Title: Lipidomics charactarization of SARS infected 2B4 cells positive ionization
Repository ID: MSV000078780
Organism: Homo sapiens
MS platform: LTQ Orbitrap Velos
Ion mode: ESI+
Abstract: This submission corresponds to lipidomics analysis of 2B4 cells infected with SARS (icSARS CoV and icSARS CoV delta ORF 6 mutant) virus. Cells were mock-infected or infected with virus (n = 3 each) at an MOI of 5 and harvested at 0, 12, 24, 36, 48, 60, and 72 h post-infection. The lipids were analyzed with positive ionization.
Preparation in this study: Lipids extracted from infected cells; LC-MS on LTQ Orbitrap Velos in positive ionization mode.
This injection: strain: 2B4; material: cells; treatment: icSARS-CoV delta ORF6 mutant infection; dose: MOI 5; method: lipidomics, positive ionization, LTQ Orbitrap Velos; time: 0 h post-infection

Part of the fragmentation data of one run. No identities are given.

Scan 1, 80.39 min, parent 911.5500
"Ion m/z","Relative"
"282.9725","24"
"283.7421","2"
"285.0871","2"
"341.3586","2"
"443.4207","1"
"625.5117","1"
"627.4530","4"
"628.5604","2"
"629.6920","21"
"649.6172","5"
"650.7717","5"
"651.5504","100"
"652.2487","2"
"668.6393","1"
"669.6727","6"
"810.7598","1"
"826.4839","1"
"893.7924","1"

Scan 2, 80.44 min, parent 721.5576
"Ion m/z","Relative"
"184.0187","100"
"185.1509","18"
"343.1867","6"
"469.2620","5"
"518.8485","5"
"580.6269","7"
"595.3654","81"
"597.3942","31"
"598.4092","5"
"606.4130","39"
"607.0930","4"
"660.4345","7"
"661.5757","35"
"662.7036","4"
"679.6671","6"
"703.5583","18"
"704.5640","29"
"705.2982","5"

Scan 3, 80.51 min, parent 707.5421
"Ion m/z","Relative"
"184.0014","100"
"185.0415","15"
"310.3649","3"
"435.5264","2"
"497.1959","3"
"561.5824","5"
"565.5307","4"
"580.4957","2"
"581.3997","8"
"583.5923","11"
"589.9807","2"
"592.7452","2"
"606.6230","3"
"650.4489","2"
"662.7614","2"
"663.5679","4"
"672.3453","3"
"689.6644","4"

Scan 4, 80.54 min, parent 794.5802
"Ion m/z","Relative"
"184.0236","81"
"457.2611","14"
"459.2381","9"
"495.5145","19"
"521.5577","58"
"522.6270","7"
"523.5663","100"
"535.6331","17"
"537.6111","18"
"549.6318","34"
"551.6208","6"
"611.6953","5"
"653.5860","98"
"654.4376","6"
"735.6123","62"
"736.5549","7"
"776.2602","11"
"777.2196","14"

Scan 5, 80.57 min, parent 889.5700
"Ion m/z","Relative"
"236.0050","13"
"283.1039","36"
"284.1218","17"
"505.3013","60"
"589.6125","12"
"590.7778","26"
"603.6135","17"
"605.5877","10"
"628.5927","17"
"629.7043","68"
"633.6493","9"
"741.8029","8"
"757.7704","13"
"758.6760","100"
"804.5422","32"
"826.9462","11"
"871.5071","38"
"872.6890","22"

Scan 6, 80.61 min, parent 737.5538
"Ion m/z","Relative"
"186.1116","8"
"263.2872","100"
"299.0609","8"
"367.3811","12"
"385.1624","7"
"475.4364","22"
"597.4515","8"
"601.5899","15"
"604.6486","9"
"611.3955","14"
"613.6779","20"
"650.4484","13"
"663.5469","24"
"679.5599","11"
"681.6423","13"
"719.3953","24"
"721.5790","10"
"728.0947","7"

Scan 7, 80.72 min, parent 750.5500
"Ion m/z","Relative"
"184.0261","6"
"266.2753","4"
"359.2421","9"
"361.3358","21"
"364.2471","100"
"365.2963","6"
"386.2923","3"
"387.3473","49"
"390.2446","80"
"391.0008","3"
"392.2540","35"
"609.5400","17"
"626.7090","3"
"706.5402","2"
"707.5924","3"
"732.5056","29"
"733.4507","8"
"741.5175","3"

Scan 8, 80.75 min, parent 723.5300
"Ion m/z","Relative"
"186.2289","3"
"335.8147","6"
"359.3041","8"
"360.3179","7"
"364.3570","13"
"365.2931","7"
"382.3636","6"
"577.6024","8"
"596.5145","3"
"599.5941","100"
"600.5494","10"
"608.5411","5"
"625.6798","6"
"663.5739","4"
"664.5792","17"
"667.4937","8"
"705.4315","10"
"706.6518","20"

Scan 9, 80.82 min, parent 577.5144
"Ion m/z","Relative"
"123.0030","4"
"135.0336","3"
"149.1227","3"
"151.0549","3"
"165.1049","2"
"221.2628","4"
"237.2183","3"
"239.1593","18"
"247.2450","10"
"265.1960","43"
"266.2836","2"
"313.3347","3"
"321.3295","15"
"503.5029","8"
"559.4905","2"
"560.4332","2"
"569.3121","3"
"577.5097","100"

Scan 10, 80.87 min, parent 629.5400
"Ion m/z","Relative"
"134.9813","3"
"145.1286","3"
"171.0794","3"
"173.1073","3"
"203.2187","3"
"267.3318","4"
"269.3235","3"
"271.3203","12"
"289.3182","10"
"339.2650","3"
"341.2595","100"
"342.2965","38"
"343.2795","30"
"345.2715","21"
"395.3709","3"
"555.4965","3"
"611.5192","4"
"612.5335","3"

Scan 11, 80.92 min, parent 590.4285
"Ion m/z","Relative"
"307.3448","2"
"308.1745","2"
"313.9072","1"
"447.4367","2"
"485.5816","2"
"488.9952","2"
"505.3004","2"
"519.5171","1"
"530.5974","4"
"531.4763","2"
"548.0203","1"
"549.8917","2"
"555.6294","3"
"572.4488","11"
"573.3804","100"
"574.1773","2"
"575.0820","1"
"576.4614","2"

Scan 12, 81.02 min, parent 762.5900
"Ion m/z","Relative"
"184.0754","100"
"185.0017","17"
"186.0498","13"
"378.3293","5"
"385.1545","2"
"429.1619","2"
"495.5374","1"
"577.5914","15"
"647.6063","1"
"678.3557","1"
"703.4942","2"
"719.5677","2"
"727.5112","1"
"744.6724","1"
"745.6628","3"

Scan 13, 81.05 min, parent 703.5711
"Ion m/z","Relative"
"184.0156","100"
"339.3415","4"
"340.3534","3"
"364.2029","7"
"365.3879","12"
"390.2616","1"
"391.3150","1"
"605.4752","3"
"606.7753","1"
"685.5544","23"
"686.5810","3"
"695.2867","3"

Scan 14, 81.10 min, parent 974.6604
"Ion m/z","Relative"
"469.5043","26"
"526.6445","18"
"591.6008","25"
"627.6085","50"
"654.7688","32"
"655.6880","100"
"675.7310","44"
"676.7906","19"
"680.7616","28"
"707.5957","25"
"749.6316","28"
"780.6409","25"
"838.6260","57"
"844.7682","17"
"889.9388","16"
"914.5679","27"
"956.4874","19"
"957.7104","39"

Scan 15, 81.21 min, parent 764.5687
"Ion m/z","Relative"
"184.0383","25"
"185.0252","14"
"186.0358","7"
"378.3297","18"
"510.5106","6"
"521.4752","20"
"553.8453","8"
"565.7499","6"
"579.5032","9"
"623.5247","100"
"661.7729","5"
"665.5533","6"
"704.8459","10"
"705.5757","14"
"719.5289","6"
"729.5571","8"
"746.9508","34"
"747.8510","5"

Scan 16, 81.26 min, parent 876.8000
"Ion m/z","Relative"
"549.5238","3"
"575.5679","12"
"576.7527","3"
"577.5604","100"
"578.5944","2"
"579.5517","4"
"602.6589","1"
"603.5576","43"
"605.5397","9"
"631.7145","1"
"735.7496","1"
"791.5157","1"
"859.7280","18"

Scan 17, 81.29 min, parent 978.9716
"Ion m/z","Relative"
"377.3360","18"
"398.2301","26"
"519.3407","19"
"562.2568","20"
"579.7273","29"
"595.5936","26"
"628.5939","22"
"629.4792","23"
"630.6629","18"
"631.7516","19"
"633.7079","41"
"679.4191","68"
"705.7654","69"
"793.8342","17"
"855.4515","46"
"894.4406","23"
"961.1461","47"
"961.9229","100"

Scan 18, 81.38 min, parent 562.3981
"Ion m/z","Relative"
"261.3191","14"
"280.2938","19"
"301.1358","14"
"307.3532","11"
"330.1765","10"
"368.3384","21"
"380.1656","15"
"457.3489","16"
"472.4310","15"
"503.5670","22"
"520.9297","15"
"524.4290","19"
"526.7006","12"
"532.8552","12"
"544.8368","100"
"545.5096","38"
"547.2996","15"
"554.0654","15"

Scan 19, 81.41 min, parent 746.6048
"Ion m/z","Relative"
"184.0036","100"
"184.9158","3"
"387.3168","1"
"462.3649","2"
"481.2999","1"
"482.4165","2"
"504.4711","1"
"547.5123","1"
"605.5748","99"
"606.4722","2"
"623.6823","2"
"649.1495","2"
"703.5523","26"
"704.5259","7"
"705.3412","2"
"728.5920","4"
"729.5678","2"

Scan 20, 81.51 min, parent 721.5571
"Ion m/z","Relative"
"184.0458","87"
"185.0215","24"
"343.1011","3"
"520.3986","3"
"577.1799","5"
"580.7231","12"
"591.2805","4"
"592.9566","5"
"595.3922","100"
"596.1438","11"
"597.5456","58"
"600.3964","4"
"606.3824","81"
"661.6938","42"
"692.2785","14"
"704.3810","79"
"705.2725","3"
"713.6200","8"

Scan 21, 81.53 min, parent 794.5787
"Ion m/z","Relative"
"184.0164","74"
"235.8407","10"
"437.3119","8"
"457.2339","14"
"459.3069","23"
"495.5591","16"
"521.5140","45"
"522.5491","8"
"523.5493","84"
"535.6122","11"
"537.5131","19"
"549.4926","52"
"551.6216","8"
"577.5933","9"
"653.5746","100"
"734.2041","9"
"735.6470","64"
"777.7271","21"

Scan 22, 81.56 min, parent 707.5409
"Ion m/z","Relative"
"184.0061","100"
"185.1004","17"
"232.2729","2"
"275.1873","3"
"433.1606","2"
"471.0499","3"
"500.9116","2"
"515.9416","3"
"533.5396","2"
"561.6522","8"
"581.1906","9"
"583.6393","6"
"592.5385","9"
"609.5798","3"
"633.2905","2"
"678.5825","3"
"690.7188","6"
"691.3532","2"

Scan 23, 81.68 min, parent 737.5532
"Ion m/z","Relative"
"184.9926","15"
"263.2208","100"
"265.1685","8"
"401.3780","10"
"419.2711","9"
"475.3847","8"
"557.5965","10"
"601.6863","23"
"608.4645","8"
"613.6377","23"
"650.4651","11"
"663.5212","21"
"677.4225","8"
"693.6725","10"
"701.6139","11"
"719.8805","29"
"720.8479","17"
"726.1860","11"

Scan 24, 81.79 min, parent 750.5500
"Ion m/z","Relative"
"184.0128","3"
"359.2886","11"
"361.3361","21"
"364.2555","100"
"365.1708","4"
"366.3829","3"
"387.3135","51"
"390.2886","63"
"392.3167","35"
"494.5263","2"
"578.5596","2"
"609.5414","11"
"626.6964","5"
"677.6650","2"
"707.6972","3"
"732.5908","38"
"733.5762","3"
"750.5391","4"

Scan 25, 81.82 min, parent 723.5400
"Ion m/z","Relative"
"184.0527","3"
"249.2869","6"
"328.2281","4"
"348.0548","3"
"362.2888","4"
"364.2804","13"
"365.4155","15"
"438.4835","4"
"577.6172","9"
"597.4448","6"
"599.5035","100"
"608.4072","9"
"625.5671","5"
"663.4174","6"
"664.5150","13"
"679.6094","5"
"680.6201","8"
"706.5403","28"

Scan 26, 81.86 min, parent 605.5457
"Ion m/z","Relative"
"135.0458","4"
"137.1427","2"
"149.1285","3"
"151.1189","2"
"163.1577","3"
"165.1015","2"
"247.1610","8"
"249.2307","3"
"265.2000","38"
"266.2509","4"
"267.2223","13"
"285.3494","2"
"321.2211","11"
"341.3578","4"
"342.3938","2"
"531.5975","6"
"549.4749","2"
"605.5527","100"

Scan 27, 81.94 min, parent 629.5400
"Ion m/z","Relative"
"145.1391","4"
"159.1158","2"
"161.1385","2"
"163.1346","3"
"175.1544","2"
"187.1649","3"
"267.3239","5"
"271.2402","10"
"289.2511","4"
"327.2443","2"
"341.3002","100"
"342.3048","38"
"343.3181","23"
"345.2715","21"
"395.3245","2"
"555.6462","4"
"611.6296","4"
"612.5575","5"

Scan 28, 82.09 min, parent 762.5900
"Ion m/z","Relative"
"184.0216","100"
"185.1094","22"
"186.0108","12"
"340.9792","2"
"343.3378","1"
"351.2136","2"
"378.3781","6"
"385.3128","1"
"465.4616","2"
"475.4398","1"
"478.3481","1"
"491.3762","2"
"497.5006","1"
"577.6240","14"
"621.7864","4"
"702.7853","1"
"719.6537","4"
"744.8715","4"

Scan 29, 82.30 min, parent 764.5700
"Ion m/z","Relative"
"184.0794","43"
"185.0582","7"
"378.3698","15"
"387.3323","6"
"411.2848","10"
"493.3801","16"
"494.4232","6"
"521.6483","8"
"613.4963","8"
"619.7676","5"
"623.6210","100"
"627.5292","8"
"628.6605","6"
"704.6537","8"
"705.5805","17"
"721.5099","6"
"746.6165","26"
"747.5510","12"

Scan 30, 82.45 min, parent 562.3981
"Ion m/z","Relative"
"175.1916","13"
"200.1732","10"
"252.1664","10"
"280.2849","11"
"306.2512","15"
"311.3272","9"
"325.3460","8"
"354.1199","10"
"408.4713","13"
"427.2132","16"
"428.3267","10"
"465.7653","16"
"497.4957","11"
"502.5211","30"
"527.5072","18"
"532.6727","14"
"544.6167","100"
"545.3736","34"

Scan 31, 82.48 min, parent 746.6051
"Ion m/z","Relative"
"184.0128","100"
"184.8378","2"
"386.2892","2"
"434.6718","2"
"463.4191","2"
"577.5973","1"
"605.5719","92"
"606.4970","2"
"622.5397","2"
"623.5884","3"
"703.5499","17"
"704.5630","3"
"728.5570","3"
"729.6262","5"

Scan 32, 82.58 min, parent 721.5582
"Ion m/z","Relative"
"184.0136","100"
"185.0318","9"
"202.1978","6"
"522.4995","7"
"555.3478","4"
"579.6331","8"
"580.5252","17"
"592.6114","6"
"595.2912","82"
"597.4736","57"
"606.4540","41"
"616.2796","9"
"661.5853","44"
"665.4681","5"
"688.8865","7"
"692.3400","9"
"703.6943","38"
"704.5552","57"

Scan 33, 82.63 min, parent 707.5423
"Ion m/z","Relative"
"184.0094","100"
"185.0901","29"
"186.0096","5"
"213.0204","4"
"451.3936","4"
"455.3619","3"
"468.3372","3"
"519.4046","4"
"581.5693","5"
"591.4427","3"
"592.4747","6"
"633.3823","4"
"647.6152","8"
"649.3232","4"
"651.5437","5"
"672.5805","4"
"689.7742","10"
"698.5474","6"

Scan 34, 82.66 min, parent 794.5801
"Ion m/z","Relative"
"184.0360","78"
"457.1379","9"
"459.2719","8"
"495.5788","14"
"509.5764","10"
"521.6082","30"
"523.5312","96"
"535.6094","11"
"537.5188","10"
"549.5714","36"
"551.5413","23"
"611.4653","7"
"614.7087","11"
"653.5903","100"
"654.4830","9"
"735.5745","48"
"777.8138","14"
"794.5706","27"

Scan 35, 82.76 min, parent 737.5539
"Ion m/z","Relative"
"210.9258","12"
"263.3075","100"
"265.2510","17"
"301.1734","17"
"449.2714","13"
"451.2216","13"
"457.5224","15"
"471.5565","16"
"475.3821","33"
"583.5256","15"
"591.5726","28"
"601.7751","34"
"613.5334","21"
"614.5687","24"
"663.6213","98"
"702.7245","12"
"719.3337","34"
"720.7221","21"

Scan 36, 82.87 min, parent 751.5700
"Ion m/z","Relative"
"277.3292","31"
"360.1879","11"
"361.2737","24"
"364.2788","69"
"365.3936","65"
"387.4158","47"
"388.3151","71"
"390.2368","100"
"391.2879","67"
"392.3051","27"
"393.2935","20"
"610.5933","17"
"625.5426","9"
"627.7094","55"
"691.5927","16"
"693.5684","9"
"733.6335","58"
"734.6323","9"

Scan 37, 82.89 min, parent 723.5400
"Ion m/z","Relative"
"359.4146","3"
"364.3253","11"
"365.2812","3"
"443.9792","4"
"474.9249","5"
"577.6255","4"
"595.5246","4"
"597.4637","3"
"599.5862","100"
"600.4104","5"
"608.3729","8"
"625.5148","11"
"663.5229","4"
"664.4475","25"
"704.8375","5"
"705.4688","4"
"706.6343","13"
"707.3301","4"

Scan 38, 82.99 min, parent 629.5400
"Ion m/z","Relative"
"175.0773","3"
"197.1319","3"
"201.1879","2"
"203.1330","4"
"267.2917","4"
"269.2553","3"
"271.2719","9"
"289.2559","7"
"327.3268","4"
"339.2970","2"
"341.3109","100"
"342.2994","44"
"343.3101","24"
"345.2604","21"
"346.2732","3"
"573.5951","4"
"611.6089","5"
"612.6680","3"

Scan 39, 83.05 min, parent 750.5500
"Ion m/z","Relative"
"184.1316","3"
"359.3074","5"
"361.3510","22"
"364.2433","100"
"365.2798","6"
"386.1612","3"
"387.3459","50"
"390.2696","66"
"390.9814","2"
"392.3303","19"
"414.4206","2"
"579.2537","4"
"609.6172","16"
"626.6020","7"
"663.5734","2"
"673.5374","2"
"707.6719","5"
"732.6561","43"

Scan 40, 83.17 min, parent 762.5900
"Ion m/z","Relative"
"184.0011","100"
"184.9965","23"
"186.0738","10"
"378.1977","4"
"417.1136","2"
"478.2041","2"
"503.4951","1"
"506.5388","2"
"577.5487","16"
"596.6702","2"
"621.8149","2"
"642.5853","1"
"677.6776","1"
"719.4332","4"
"745.0644","3"

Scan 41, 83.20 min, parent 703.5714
"Ion m/z","Relative"
"184.0547","100"
"295.9641","2"
"339.4058","3"
"340.3011","4"
"364.2931","11"
"365.3128","10"
"394.9493","1"
"447.3133","1"
"465.9518","1"
"569.5125","1"
"577.4318","2"
"579.5381","1"
"605.6093","2"
"606.5962","1"
"672.2134","1"
"685.7626","15"
"686.7905","2"
"695.2090","4"

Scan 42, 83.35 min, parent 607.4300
"Ion m/z","Relative"
"247.2569","3"
"249.1857","3"
"265.2151","11"
"266.1944","16"
"267.3184","9"
"268.2835","4"
"279.3456","3"
"322.3227","5"
"495.2899","11"
"532.6053","3"
"533.6931","2"
"547.5110","2"
"551.3277","100"
"561.7238","3"
"565.8170","3"
"589.5434","4"
"590.6685","3"
"598.8292","6"

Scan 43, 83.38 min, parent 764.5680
"Ion m/z","Relative"
"183.9916","71"
"185.1039","8"
"186.1295","12"
"378.3439","25"
"379.2823","7"
"387.3603","12"
"465.3979","15"
"493.5475","21"
"507.4767","10"
"521.4624","19"
"533.5823","10"
"605.8007","10"
"618.6448","10"
"623.5433","100"
"701.7266","8"
"705.6888","26"
"746.6661","45"
"747.6360","22"

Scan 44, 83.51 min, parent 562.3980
"Ion m/z","Relative"
"119.1123","10"
"250.2074","10"
"297.2317","13"
"307.1786","12"
"308.2818","15"
"401.1407","10"
"406.6587","16"
"411.2852","10"
"412.2440","13"
"427.2614","10"
"431.1942","10"
"435.5058","9"
"436.9097","23"
"469.3477","13"
"502.6859","25"
"544.5923","100"
"545.4121","75"
"554.0566","20"

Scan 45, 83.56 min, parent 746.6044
"Ion m/z","Relative"
"184.0126","100"
"184.8759","2"
"386.3441","3"
"434.3733","1"
"463.3709","1"
"482.5296","2"
"505.4531","1"
"604.6987","2"
"605.5798","88"
"606.4890","2"
"607.3458","1"
"623.5750","2"
"649.6027","1"
"653.3334","1"
"703.5263","18"
"704.5951","2"
"728.4604","4"
"729.5371","4"

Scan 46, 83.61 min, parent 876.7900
"Ion m/z","Relative"
"549.5390","3"
"551.5978","2"
"575.6721","8"
"577.5818","100"
"578.4109","2"
"579.5817","5"
"602.6818","1"
"603.5463","40"
"604.5197","3"
"605.5754","7"
"792.8779","1"
"817.6573","1"
"859.8405","16"

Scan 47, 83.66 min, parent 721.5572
"Ion m/z","Relative"
"184.0092","69"
"185.0295","14"
"302.1106","10"
"313.2519","5"
"469.2643","11"
"575.6548","5"
"578.4857","12"
"595.4352","100"
"596.5090","8"
"597.6177","41"
"598.5872","14"
"600.7350","13"
"605.7207","6"
"606.4459","77"
"636.2290","5"
"661.5722","39"
"688.8649","5"
"704.2154","45"

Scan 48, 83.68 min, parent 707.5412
"Ion m/z","Relative"
"184.0110","100"
"185.0052","23"
"451.5173","7"
"457.2726","3"
"497.4430","3"
"557.0659","7"
"574.4274","5"
"579.7637","4"
"581.4661","16"
"583.6815","12"
"592.5628","20"
"602.5571","8"
"606.5533","3"
"619.3550","6"
"648.6401","3"
"649.4299","4"
"689.7215","12"
"690.5417","5"

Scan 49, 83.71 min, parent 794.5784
"Ion m/z","Relative"
"184.0579","67"
"457.3570","17"
"459.3746","10"
"495.5560","16"
"509.5646","6"
"521.5726","35"
"523.6422","86"
"535.5537","22"
"537.5302","7"
"549.6173","43"
"551.5897","8"
"577.6600","7"
"611.6568","6"
"653.5827","100"
"735.5774","46"
"736.6856","14"
"776.5154","6"
"777.6522","14"

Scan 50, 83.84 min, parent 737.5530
"Ion m/z","Relative"
"184.0848","10"
"263.3041","100"
"360.1879","10"
"473.4003","21"
"491.8029","17"
"498.3737","14"
"529.2285","16"
"583.6741","15"
"584.3163","14"
"598.7945","13"
"614.6751","19"
"663.6730","44"
"677.6085","21"
"681.7834","12"
"703.0317","12"
"704.6678","12"
"718.9669","15"
"719.7033","11"

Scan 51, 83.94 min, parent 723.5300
"Ion m/z","Relative"
"184.0933","5"
"185.1210","3"
"249.2643","12"
"359.3448","3"
"364.3005","11"
"365.2917","9"
"577.4383","10"
"596.3231","5"
"597.4995","8"
"599.5247","100"
"600.3917","4"
"606.8655","4"
"608.9297","5"
"625.8152","10"
"630.4051","3"
"664.5770","35"
"705.4883","6"
"706.7148","9"

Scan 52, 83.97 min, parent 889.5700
"Ion m/z","Relative"
"283.0317","58"
"284.0400","38"
"287.1448","14"
"505.2870","71"
"547.5822","15"
"577.6797","17"
"603.6981","26"
"604.7451","56"
"607.7031","36"
"627.7373","19"
"628.6295","16"
"629.6553","100"
"647.5206","16"
"758.6865","90"
"772.8519","24"
"871.6078","15"
"872.4097","19"
"873.1107","16"

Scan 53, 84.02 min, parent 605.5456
"Ion m/z","Relative"
"135.0925","2"
"151.1528","4"
"153.0822","2"
"165.1968","2"
"247.3100","6"
"249.2668","2"
"265.2221","32"
"266.3059","2"
"267.2007","12"
"268.2438","2"
"321.1863","10"
"341.3232","6"
"531.6550","6"
"532.6235","2"
"549.4551","2"
"587.6315","3"
"588.2946","2"
"605.5541","100"

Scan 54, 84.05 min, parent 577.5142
"Ion m/z","Relative"
"135.1395","3"
"137.1143","2"
"149.1498","2"
"151.1476","5"
"165.1614","2"
"177.1780","2"
"219.1925","2"
"237.2962","3"
"239.1581","20"
"247.1708","6"
"265.2198","31"
"303.2567","2"
"313.2734","2"
"321.2696","11"
"503.5424","8"
"559.5080","3"
"568.9104","4"
"577.5226","100"

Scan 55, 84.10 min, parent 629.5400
"Ion m/z","Relative"
"147.0786","2"
"175.1106","2"
"187.1482","2"
"204.2040","2"
"205.2218","3"
"225.2244","2"
"267.2919","8"
"270.2250","3"
"271.2265","9"
"289.2490","6"
"341.2717","100"
"342.2881","43"
"343.3213","22"
"345.2560","22"
"395.3829","3"
"555.6500","5"
"573.5922","2"
"611.7175","4"

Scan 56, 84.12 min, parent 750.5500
"Ion m/z","Relative"
"359.3060","13"
"361.3425","22"
"364.2671","100"
"365.3188","12"
"385.2879","5"
"387.2402","58"
"390.3034","87"
"392.3071","20"
"475.1248","4"
"485.9693","4"
"609.5927","18"
"625.2237","3"
"626.6187","11"
"645.1649","3"
"691.5416","3"
"707.4846","9"
"723.3959","4"
"732.6465","32"

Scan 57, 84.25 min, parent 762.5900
"Ion m/z","Relative"
"184.0322","100"
"185.0049","23"
"186.0977","6"
"225.1476","1"
"378.3322","1"
"385.3448","3"
"450.3448","1"
"475.4984","1"
"506.4540","1"
"577.5272","13"
"579.6174","1"
"621.6559","1"
"663.4560","2"
"692.9314","1"
"719.4517","1"
"744.3320","1"

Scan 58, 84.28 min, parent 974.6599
"Ion m/z","Relative"
"311.3153","58"
"556.6744","44"
"603.8165","30"
"627.6050","38"
"629.6727","99"
"633.5429","62"
"653.5592","74"
"655.4117","51"
"675.9872","39"
"701.6190","60"
"703.8124","33"
"710.5259","53"
"843.6025","100"
"859.7687","41"
"916.7145","46"
"944.7717","54"
"957.2165","54"
"957.9862","58"

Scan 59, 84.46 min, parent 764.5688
"Ion m/z","Relative"
"184.0475","19"
"185.0959","9"
"186.0017","7"
"378.3422","26"
"387.4178","6"
"493.4370","27"
"519.4435","6"
"521.5668","28"
"522.5566","9"
"524.1954","7"
"579.6454","17"
"614.4890","9"
"623.5887","100"
"689.6065","8"
"705.5497","22"
"721.5433","8"
"725.5712","7"
"746.6109","20"

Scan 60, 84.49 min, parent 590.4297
"Ion m/z","Relative"
"150.1968","2"
"177.8889","2"
"205.2604","2"
"247.1749","2"
"255.2613","4"
"464.4367","4"
"467.4458","2"
"489.4459","1"
"529.7252","8"
"530.3737","7"
"531.2089","3"
"535.3347","2"
"536.3738","2"
"554.5292","2"
"555.4782","2"
"572.7568","11"
"573.4486","100"
"581.3917","4"

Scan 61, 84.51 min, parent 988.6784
"Ion m/z","Relative"
"375.0847","15"
"390.4168","10"
"603.7275","20"
"605.5673","33"
"633.7779","11"
"643.4827","21"
"687.7072","31"
"689.7482","100"
"692.0549","11"
"731.7893","14"
"843.8007","14"
"844.6574","8"
"868.6058","13"
"884.5126","9"
"887.7983","9"
"901.7527","12"
"953.9584","9"
"971.9116","13"

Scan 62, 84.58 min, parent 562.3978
"Ion m/z","Relative"
"119.1374","24"
"256.1854","41"
"279.2774","51"
"280.3376","24"
"281.2695","23"
"308.3681","23"
"337.1687","19"
"346.1197","36"
"388.4782","30"
"426.2870","61"
"427.1819","18"
"482.6748","27"
"504.1954","20"
"518.5914","55"
"527.7211","24"
"544.4486","100"
"545.3929","62"
"546.0336","23"

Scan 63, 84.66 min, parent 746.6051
"Ion m/z","Relative"
"184.0115","100"
"185.0111","4"
"434.3019","1"
"481.2017","2"
"518.5918","1"
"604.6975","1"
"605.5645","97"
"606.7227","1"
"623.5790","2"
"649.6665","3"
"703.5536","22"
"704.5607","6"
"728.2425","2"
"728.8867","2"
"729.6823","3"

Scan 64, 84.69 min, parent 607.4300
"Ion m/z","Relative"
"134.8819","3"
"239.1998","2"
"248.2591","6"
"249.2123","2"
"265.2733","15"
"266.2764","13"
"267.2405","14"
"268.2625","8"
"321.2855","4"
"322.3257","4"
"495.3282","11"
"532.6108","6"
"551.3206","100"
"575.5779","2"
"579.8377","3"
"589.2372","5"
"590.3314","3"
"598.7061","13"

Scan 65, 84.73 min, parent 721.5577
"Ion m/z","Relative"
"184.0086","88"
"185.0124","11"
"278.0411","4"
"295.3376","4"
"469.2914","20"
"511.4713","5"
"538.5815","6"
"548.4897","4"
"575.4255","5"
"595.3602","100"
"596.4785","22"
"597.6719","18"
"606.4417","42"
"623.6334","4"
"661.5488","33"
"702.5446","4"
"703.5870","8"
"704.5959","46"

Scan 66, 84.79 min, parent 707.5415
"Ion m/z","Relative"
"184.0138","100"
"185.0468","28"
"298.9900","2"
"320.1705","3"
"458.3542","5"
"561.6960","6"
"581.8006","3"
"583.6125","11"
"587.9308","4"
"592.5903","6"
"621.4277","3"
"630.3173","2"
"651.4657","4"
"659.6097","5"
"672.5450","3"
"685.3173","3"
"689.5617","20"
"690.4530","6"

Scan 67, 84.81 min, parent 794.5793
"Ion m/z","Relative"
"184.0276","70"
"198.9849","5"
"457.3636","17"
"459.2739","9"
"495.5089","14"
"521.4893","34"
"523.5052","72"
"535.6241","11"
"537.5825","9"
"549.6307","57"
"551.5873","8"
"577.6528","9"
"614.7670","5"
"623.6005","7"
"653.5819","100"
"735.5873","37"
"776.8084","15"
"777.8533","20"

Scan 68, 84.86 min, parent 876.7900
"Ion m/z","Relative"
"549.6013","1"
"551.5815","1"
"575.5067","9"
"577.5228","100"
"578.6948","2"
"579.6235","4"
"602.6737","2"
"603.5776","42"
"604.5970","2"
"605.6026","9"
"744.9681","1"
"791.6523","2"
"841.7800","2"
"859.8627","15"
"876.7966","2"

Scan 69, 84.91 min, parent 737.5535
"Ion m/z","Relative"
"184.1739","36"
"263.2366","100"
"265.2669","9"
"301.2836","12"
"339.2958","19"
"419.2341","12"
"455.2632","11"
"475.3172","32"
"523.4105","15"
"583.4800","10"
"601.2086","10"
"602.6883","15"
"611.3853","16"
"625.6088","11"
"639.5163","13"
"679.6219","12"
"719.4249","24"
"720.6232","18"

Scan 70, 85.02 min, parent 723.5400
"Ion m/z","Relative"
"356.8554","4"
"364.3275","13"
"365.3087","9"
"596.4048","2"
"597.4235","5"
"598.7749","3"
"599.6168","100"
"607.3807","6"
"608.5751","9"
"630.9834","5"
"663.6768","8"
"664.5294","22"
"680.5267","4"
"681.6254","3"
"688.5863","3"
"705.6411","5"
"706.5511","21"
"714.7040","3"

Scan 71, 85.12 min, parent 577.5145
"Ion m/z","Relative"
"149.0692","4"
"151.1804","2"
"163.2102","2"
"165.1692","3"
"237.2235","2"
"239.1670","14"
"247.1433","6"
"265.1905","35"
"266.1083","3"
"303.1808","2"
"313.3197","4"
"321.2619","14"
"341.3315","3"
"503.5588","9"
"521.5646","3"
"559.6431","3"
"568.9515","8"
"577.5211","100"

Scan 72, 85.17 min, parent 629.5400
"Ion m/z","Relative"
"159.1887","6"
"163.0567","6"
"173.1780","3"
"175.1441","4"
"187.2083","3"
"189.1609","3"
"203.1078","4"
"267.3102","5"
"271.3138","8"
"289.2970","5"
"327.2921","3"
"341.2957","100"
"342.2802","41"
"343.2715","19"
"345.2730","25"
"555.5257","5"
"611.5579","3"
"612.6194","5"

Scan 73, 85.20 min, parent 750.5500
"Ion m/z","Relative"
"185.0444","4"
"359.2961","7"
"361.2615","20"
"364.2656","100"
"365.2938","7"
"366.3625","3"
"385.2443","3"
"387.2576","59"
"390.2308","74"
"392.3017","35"
"479.5201","3"
"563.3815","3"
"609.6136","13"
"626.5535","9"
"652.5567","3"
"707.4746","6"
"732.6081","46"
"733.6413","3"

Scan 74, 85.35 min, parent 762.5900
"Ion m/z","Relative"
"184.0164","100"
"185.0912","28"
"186.1260","15"
"376.4581","1"
"378.4055","5"
"432.0312","1"
"491.4909","3"
"497.4747","2"
"519.4419","4"
"524.3586","1"
"575.6100","2"
"577.6589","19"
"621.6272","5"
"718.3722","1"
"739.0694","1"
"744.8262","2"
"745.5236","2"
"762.5846","12"
